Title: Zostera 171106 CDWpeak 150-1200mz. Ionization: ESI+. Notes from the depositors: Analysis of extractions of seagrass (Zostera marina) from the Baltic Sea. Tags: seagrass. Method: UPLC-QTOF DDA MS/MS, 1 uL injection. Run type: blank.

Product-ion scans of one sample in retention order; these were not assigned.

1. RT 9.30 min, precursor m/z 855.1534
strong (>30%): 855.2064
weak (<5%): 855.3671

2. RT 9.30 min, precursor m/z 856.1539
strong (>30%): 855.2064 856.2073
weak (<5%): 855.3054

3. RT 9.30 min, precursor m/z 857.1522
strong (>30%): 856.2084 857.2062

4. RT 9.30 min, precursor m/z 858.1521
strong (>30%): 358.0717 856.4413

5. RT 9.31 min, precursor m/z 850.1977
strong (>30%): 267.0016 281.0510 341.0185 355.0695 356.0712
medium (5-30%): 207.0311 221.0884 223.0606 268.0058 282.0537 342.0199 343.0241 357.0708
weak (<5%): 268.9860 343.0097 371.1080 429.0928

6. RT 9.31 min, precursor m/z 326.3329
strong (>30%): 243.8836 245.8807
medium (5-30%): 215.8901 244.8864 247.8790 284.2943
weak (<5%): 246.8852

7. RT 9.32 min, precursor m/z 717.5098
strong (>30%): 153.0528 447.3068 447.3242 448.3038 461.3221 461.3382 475.3450 565.5042 565.5337 587.5074 588.5065
medium (5-30%): 195.1072 309.2806 325.2899 425.3176 426.3299 433.2921 433.3102 439.3490 440.3454 448.3282 462.3263 463.2999 548.3832 552.5145 566.5269 567.5320 588.4805

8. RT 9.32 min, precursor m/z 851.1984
strong (>30%): 266.9995 281.0484 341.0187 355.0703
medium (5-30%): 207.0317 223.0629 268.0007 269.0004 281.0617 282.0531 283.0493 342.0207 343.0196 356.0741 357.0652 357.0808
weak (<5%): 429.0943

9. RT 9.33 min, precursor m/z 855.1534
strong (>30%): 341.0232 357.0715

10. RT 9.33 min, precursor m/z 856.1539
strong (>30%): 854.4027

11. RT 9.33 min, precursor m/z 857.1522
strong (>30%): 855.2054

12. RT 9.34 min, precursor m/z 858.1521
strong (>30%): 856.4715

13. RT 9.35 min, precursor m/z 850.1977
strong (>30%): 267.0003 281.0519 341.0185 355.0710
medium (5-30%): 207.0339 221.0855 223.0631 268.0003 342.0202 343.0251 356.0685 357.0702 429.0857
weak (<5%): 282.0567 283.0508

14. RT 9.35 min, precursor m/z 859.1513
strong (>30%): 225.8748 344.0190 501.1899 532.4231 857.1890 857.2156
medium (5-30%): 281.1403 335.2385 491.3448 593.3615 689.5354 715.4808 814.7252 857.3956

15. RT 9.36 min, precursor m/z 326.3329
strong (>30%): 243.8845
medium (5-30%): 215.8915 244.8836 245.8806 284.2965

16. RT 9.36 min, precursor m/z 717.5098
strong (>30%): 439.3432 447.3086 447.3268 461.3342 565.5294 587.4964 587.5163
medium (5-30%): 153.0499 153.0600 181.0745 308.3007 309.2760 412.3088 425.3364 433.3025 439.3609 440.3579 461.3134 462.3334 475.3394 551.5003 552.4997 566.5137 566.5395 567.5226 573.4896 588.4833 588.5213

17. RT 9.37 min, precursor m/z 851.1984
strong (>30%): 266.9999 281.0514 341.0193 355.0697 356.0701
medium (5-30%): 207.0340 223.0599 223.0709 267.9902 268.0041 268.9940 282.0573 342.0219 343.0244 357.0718 358.0606 371.1046
weak (<5%): 221.0859 282.0458 343.0068 429.1034

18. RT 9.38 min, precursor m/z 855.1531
strong (>30%): 355.0738 357.0763

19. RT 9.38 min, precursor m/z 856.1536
strong (>30%): 283.0532

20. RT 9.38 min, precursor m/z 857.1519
strong (>30%): 855.2116

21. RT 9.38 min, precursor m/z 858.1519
strong (>30%): 348.7202 856.5625

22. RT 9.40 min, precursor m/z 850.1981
strong (>30%): 266.9994 281.0508 341.0181 355.0703 356.0693
medium (5-30%): 207.0333 221.0872 223.0571 223.0690 267.9995 282.0574 283.0531 342.0193 342.0314 343.0190 357.0724 429.0919

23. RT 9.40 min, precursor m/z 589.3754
strong (>30%): 281.2964 309.3264 579.5539 580.2435
medium (5-30%): 161.0112 236.2419 237.0915 264.2573 268.2679 281.1030 282.2862 310.3251 311.3358 328.1672 403.1151 425.3280 427.7370 433.2962 447.3214 462.7806 473.3463 500.2587 518.3677 533.3903 549.4866 556.4878

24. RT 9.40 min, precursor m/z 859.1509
strong (>30%): 267.1346 299.2459 305.2237 309.1768 324.1556 333.1972 405.1502 520.4719 617.4979 632.5348 688.6440 700.4521 857.2012 857.2253 857.3558 857.4429 857.4865 857.5416

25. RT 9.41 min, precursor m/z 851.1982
strong (>30%): 267.0042 281.0525 341.0184 355.0703
medium (5-30%): 207.0324 221.0823 223.0642 266.9904 282.0485 342.0220 343.0146 356.0676 357.0726 429.0941
weak (<5%): 267.9922 268.0065 269.0025 358.0725

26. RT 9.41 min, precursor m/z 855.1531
strong (>30%): 357.0597

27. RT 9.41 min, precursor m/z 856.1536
strong (>30%): 855.2067 856.2091
weak (<5%): 855.4458 855.6598

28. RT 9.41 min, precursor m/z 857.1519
strong (>30%): 855.2245

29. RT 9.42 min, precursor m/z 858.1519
strong (>30%): 292.2436 399.1848 856.2094 856.5065

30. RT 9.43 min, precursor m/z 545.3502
strong (>30%): 321.1322 397.3004 419.2790 486.3935
medium (5-30%): 153.0543 212.2148 215.0966 249.1476 282.2777 329.2166 386.2010 409.2078 412.2650 413.2847 419.2503 436.0736 446.3561 446.3686 447.3047 447.3658 450.4172 462.2108 529.4625 530.5320

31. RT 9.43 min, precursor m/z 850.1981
strong (>30%): 267.0013 281.0526 341.0199 355.0715
medium (5-30%): 207.0365 221.0854 223.0648 267.9990 268.9987 281.0665 282.0547 283.0507 342.0217 343.0110 356.0678 356.0854 357.0634 357.0789 371.1030 429.0921
weak (<5%): 343.0306 430.0969

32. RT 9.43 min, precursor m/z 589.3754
strong (>30%): 282.2745 309.3252 309.3365 310.3307
medium (5-30%): 153.0554 221.0887 236.2418 263.1251 268.1991 310.3155 352.9653 355.0712 361.9995 420.2434 432.3940 443.0347 463.3323 490.2850 547.3597 549.4952 571.8719

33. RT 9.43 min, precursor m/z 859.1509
strong (>30%): 203.1844 206.0522 216.1849 237.1705 241.1221 262.1994 263.2161 264.7606 269.1679 319.2122 386.9654 399.1861 418.4494 490.4237 492.3083 503.4183 519.2331 527.3453 559.4327 573.4663 617.4799 647.4645 691.4529 703.4561 712.6061 740.2742 781.0172 857.2165

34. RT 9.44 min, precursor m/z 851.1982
strong (>30%): 267.0044 281.0483 341.0171 355.0707 356.0732
medium (5-30%): 207.0341 221.0780 221.0892 223.0632 266.9929 268.0027 281.0621 282.0473 283.0484 342.0127 342.0305 357.0569 371.1170 429.0813
weak (<5%): 267.9907 268.9892 357.0781

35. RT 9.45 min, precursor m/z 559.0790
strong (>30%): 559.1313

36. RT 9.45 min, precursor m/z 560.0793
strong (>30%): 559.1315 560.1324
weak (<5%): 559.4187

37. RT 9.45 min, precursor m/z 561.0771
strong (>30%): 560.1322 561.1298

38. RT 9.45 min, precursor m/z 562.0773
strong (>30%): 433.2957

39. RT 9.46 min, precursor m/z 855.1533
strong (>30%): 267.0038 399.1765

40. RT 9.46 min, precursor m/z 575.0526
strong (>30%): 181.0900 195.0996 223.0568 235.2500 262.8446 263.1665 281.0627 285.2475 295.3060 296.3300 305.8432 309.3135 313.2691 326.9748 348.9240 351.2178 354.0383 355.0755 368.4116 411.3244 420.2770 427.3091 445.2787 447.3110 453.1007 456.1715 500.3582
medium (5-30%): 316.1495

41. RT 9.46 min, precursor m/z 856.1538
strong (>30%): 236.2731 320.8444 399.1689 650.4873

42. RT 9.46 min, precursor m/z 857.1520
strong (>30%): 267.0066 283.0591 399.1835

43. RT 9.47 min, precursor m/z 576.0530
strong (>30%): 281.0458 323.1090 428.5013 433.2804 445.3083 447.3101 463.2891 463.3101
medium (5-30%): 153.0496 185.0838 221.0850 221.1023 279.2921 281.0638 283.2857 297.2588 299.2117 322.1398 355.0615 359.2794 397.3099 425.3367 433.3127 447.3340 475.5307 508.3801 532.3386 559.3757

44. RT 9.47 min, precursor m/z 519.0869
strong (>30%): 281.0513
medium (5-30%): 207.0371 221.0853 223.0748 282.0408 282.0565 283.0469 326.9688 341.0205 415.0300
weak (<5%): 327.9662 415.0489

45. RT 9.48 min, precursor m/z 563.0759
strong (>30%): 281.0506 281.2951 282.2778 419.2816 433.2992
medium (5-30%): 159.1230 161.0922 188.1073 249.1856 310.3044 347.2439 391.2366 399.1845 412.3364 433.3145 434.2960 435.3245 441.7940 442.8010 447.3073 470.9571 489.3633 525.3484 547.4846

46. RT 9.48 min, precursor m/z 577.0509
strong (>30%): 282.2781 321.1352 447.3207
medium (5-30%): 166.0659 193.1247 195.0432 239.2429 281.0520 282.0504 282.2891 323.1039 323.3431 335.1332 349.1669 355.0586 371.1595 383.2438 405.2222 406.2272 433.2975 448.3193 455.3105 463.2876 463.3146 506.2085 562.5710

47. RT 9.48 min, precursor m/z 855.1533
strong (>30%): 267.0026 268.9980 283.0589 326.1055 343.0183 358.0646 399.1769 628.4147

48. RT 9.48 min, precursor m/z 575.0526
strong (>30%): 179.1859 425.3257 447.3071 447.3288
medium (5-30%): 161.0236 209.0545 223.0849 224.8999 295.3168 319.8860 321.2455 323.1866 343.0078 363.1786 378.4106 406.2225 419.2982 420.2624 420.2739 445.2961 461.3457 505.9644 510.3220

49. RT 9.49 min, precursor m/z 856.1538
strong (>30%): 399.1797 631.8458 854.5240

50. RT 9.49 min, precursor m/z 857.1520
strong (>30%): 164.0831 310.6780 311.2948 343.0243 357.0632 360.0701 399.1911 526.4555 592.0920 674.3389 786.6855 855.2408

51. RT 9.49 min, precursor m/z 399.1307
strong (>30%): 283.2641
medium (5-30%): 183.1259 281.2509
weak (<5%): 341.0143 355.3370 358.1567
